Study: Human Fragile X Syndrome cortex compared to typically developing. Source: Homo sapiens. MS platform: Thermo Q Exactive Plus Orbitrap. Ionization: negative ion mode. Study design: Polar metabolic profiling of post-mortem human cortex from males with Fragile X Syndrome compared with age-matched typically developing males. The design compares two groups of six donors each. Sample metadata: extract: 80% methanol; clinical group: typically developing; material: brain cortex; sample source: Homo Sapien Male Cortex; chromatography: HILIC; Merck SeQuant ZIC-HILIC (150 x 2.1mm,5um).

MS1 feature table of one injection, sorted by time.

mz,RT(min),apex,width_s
250.145,5.47,4.3e4,4
347.957,5.47,2.9e4,17
605.098,5.47,2.8e4,4
917.893,5.49,7.0e4,11
322.041,5.49,5.5e4,9
220.178,5.49,4.1e4,4
339.123,5.49,3.3e4,33
300.112,5.49,2.9e4,4
461.079,5.50,8.7e4,14
164.082,5.52,1.1e5,14
279.060,5.52,7.5e4,17
233.084,5.52,7.3e4,15
116.927,5.52,3.8e4,14
260.096,5.52,3.1e4,4
232.925,5.52,3.1e4,9
243.100,5.52,3.0e4,4
462.221,5.52,3.0e4,4
89.033,5.54,2.8e5,7
197.075,5.54,6.9e4,14
217.052,5.54,6.2e4,14
117.054,5.54,4.5e4,31
89.000,5.54,4.3e4,6
186.114,5.54,3.7e4,6
368.108,5.54,3.6e4,11
248.079,5.54,3.1e4,4
274.074,5.54,3.1e4,9
89.050,5.56,3.0e5,10
116.070,5.56,2.7e5,63
143.107,5.56,2.6e5,102
184.097,5.56,1.9e5,21
88.997,5.56,1.9e5,4
220.178,5.56,4.1e4,7
232.028,5.56,3.8e4,4
247.063,5.59,3.2e5,13
302.001,5.59,1.0e5,34
90.970,5.59,5.6e4,6
218.080,5.59,4.7e4,11
308.045,5.59,4.5e4,19
915.863,5.59,4.3e4,11
123.901,5.59,3.7e4,9
290.136,5.59,3.6e4,34
261.079,5.59,3.2e4,14
298.247,5.59,2.9e4,21
239.065,5.59,2.8e4,10
289.038,5.59,2.8e4,16
579.119,5.59,3.2e4,30
145.051,5.61,1.8e5,4
91.029,5.61,1.3e5,7
130.040,5.61,9.8e4,4
290.059,5.61,4.4e4,27
152.001,5.61,4.4e4,7
265.094,5.61,4.1e4,9
126.055,5.61,3.9e4,6
165.040,5.61,3.8e4,11
199.097,5.61,3.6e4,14
225.089,5.61,3.3e4,9
590.196,5.61,3.0e4,24
126.091,5.61,2.9e4,7
246.067,5.61,7.8e4,13
185.154,5.63,7.7e4,88
485.164,5.63,6.7e4,20
507.146,5.63,5.3e4,21
175.024,5.63,4.7e4,7
266.090,5.63,3.2e4,24
267.085,5.64,7.1e4,10
98.098,5.66,4.7e4,6
931.999,5.66,4.3e4,11
247.093,5.66,1.1e5,23
112.984,5.68,6.7e4,160
223.028,5.69,3.3e4,5
267.046,5.69,3.1e4,10
128.038,5.71,2.6e5,10
145.051,5.71,1.9e5,6
267.062,5.71,1.7e5,17
128.040,5.71,1.5e5,6
120.056,5.71,1.5e5,6
118.040,5.71,1.4e5,4
91.029,5.71,1.2e5,6
134.035,5.71,1.0e5,4
148.051,5.71,1.0e5,4
149.046,5.71,6.5e4,9
110.999,5.71,6.3e4,14
93.008,5.71,5.8e4,11
305.030,5.71,5.7e4,23
131.083,5.71,4.3e4,17
267.118,5.71,4.0e4,13
213.143,5.71,4.0e4,32
128.025,5.71,3.4e4,6
270.081,5.71,3.3e4,38
308.126,5.71,3.1e4,28
230.104,5.71,2.9e4,6
100.984,5.71,2.8e4,7
133.065,5.71,2.8e4,6
228.088,5.71,2.8e4,9
289.056,5.71,3.1e5,29
307.084,5.71,5.7e4,11
418.098,5.73,2.1e5,31
322.114,5.73,1.7e5,24
425.112,5.73,8.6e4,17
182.049,5.73,7.1e4,17
